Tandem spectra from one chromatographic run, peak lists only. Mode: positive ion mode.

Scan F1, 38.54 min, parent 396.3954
(170.1318 50),
(194.2136 67),
(199.0918 59),
(267.1521 56),
(284.3138 298),
(311.9993 97),
(318.3561 51),
(322.3556 78),
(336.3491 193),
(339.0986 83),
(350.3723 103),
(351.4120 91),
(360.4106 110),
(361.3409 127),
(369.3700 95),
(378.4215 999),
(379.3139 437),
(387.9553 50)

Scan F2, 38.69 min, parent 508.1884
(237.0266 276),
(311.0780 33),
(459.1729 999),
(490.4702 118),
(491.5061 38)

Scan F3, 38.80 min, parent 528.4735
(242.0790 113),
(370.1759 107),
(383.0012 129),
(387.7537 212),
(400.3053 147),
(423.2263 117),
(437.1965 248),
(439.1284 133),
(442.9686 583),
(444.3477 252),
(468.3306 186),
(469.2089 262),
(470.4097 453),
(473.5343 232),
(483.4913 185),
(510.5255 881),
(511.4405 999),
(512.3072 185)

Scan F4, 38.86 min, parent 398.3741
(100.0402 94),
(128.0380 214),
(156.0442 64),
(180.9168 70),
(199.0255 64),
(232.1797 64),
(283.1975 62),
(299.1564 999),
(309.7309 67),
(314.0009 116),
(338.2964 232),
(339.0579 160),
(352.4290 547),
(353.4292 64),
(356.2424 124),
(360.8559 63),
(380.3779 770),
(381.3130 572)

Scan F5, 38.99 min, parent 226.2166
(72.0268 87),
(100.0608 130),
(128.9652 115),
(141.9950 127),
(147.1934 70),
(149.0687 63),
(150.0359 64),
(151.1248 81),
(154.0753 102),
(166.1639 503),
(167.1763 131),
(168.1617 82),
(182.0299 188),
(184.0871 60),
(191.1630 259),
(198.1172 69),
(208.1040 754),
(209.1866 999)

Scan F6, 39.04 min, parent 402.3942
(109.1373 52),
(111.0872 63),
(113.0705 53),
(115.0156 678),
(269.2000 39),
(284.3369 99),
(292.2317 53),
(299.2044 75),
(319.3162 85),
(326.0858 110),
(343.2794 77),
(344.1941 89),
(360.4419 78),
(367.3754 132),
(374.3970 86),
(384.3800 523),
(385.4068 999),
(386.2068 48)

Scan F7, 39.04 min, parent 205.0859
(104.1034 181),
(121.8941 153),
(135.1158 260),
(162.9295 464),
(162.9456 196),
(164.9211 860),
(187.9242 999)

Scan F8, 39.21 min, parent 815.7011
(183.9688 999),
(268.0850 31),
(496.4052 38),
(545.3298 32),
(595.3625 75),
(629.7770 39),
(630.6053 245),
(682.2926 38),
(725.5142 44),
(755.7994 85),
(756.5832 66),
(757.5828 70),
(779.4706 36),
(784.8444 46),
(785.6014 39),
(797.7059 362)

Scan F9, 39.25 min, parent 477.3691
(127.1139 78),
(268.2959 65),
(270.2308 66),
(311.3592 71),
(333.9055 57),
(357.3802 80),
(392.0092 75),
(393.0885 84),
(417.4410 178),
(419.4086 139),
(421.5129 136),
(431.2950 126),
(435.5159 169),
(441.4635 185),
(458.8417 339),
(459.5158 999),
(460.3450 499),
(468.8382 99)

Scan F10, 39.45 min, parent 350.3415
(86.1118 161),
(109.0688 155),
(123.1010 112),
(125.0548 166),
(181.1929 137),
(182.0879 133),
(196.1952 92),
(210.2265 192),
(220.1709 116),
(265.9542 278),
(268.8637 184),
(290.3280 178),
(293.2766 214),
(304.2956 105),
(307.1565 115),
(314.3536 158),
(332.3614 999),
(333.3311 603)

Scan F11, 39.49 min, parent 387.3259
(173.0930 54),
(201.0899 816),
(219.2067 47),
(327.0971 40),
(369.3333 999),
(370.3178 77)

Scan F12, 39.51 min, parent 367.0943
(123.1531 104),
(125.1144 33),
(163.1149 31),
(179.1362 58),
(185.1514 54),
(227.2807 54),
(241.1996 59),
(255.2475 39),
(307.1087 111),
(309.0270 999),
(311.3096 68),
(319.3233 42),
(321.3798 66),
(325.2909 75),
(330.3055 39),
(339.3953 40),
(340.1480 293),
(350.2340 54)

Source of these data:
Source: Homo sapiens
MS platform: LTQ Orbitrap Velos
This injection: treatment: mock infection (no virus); time: 12 h; method: lipidomics LC-MS/MS, positive mode, HSS T3, LTQ Orbitrap Velos; material: primary lung fibroblasts
Data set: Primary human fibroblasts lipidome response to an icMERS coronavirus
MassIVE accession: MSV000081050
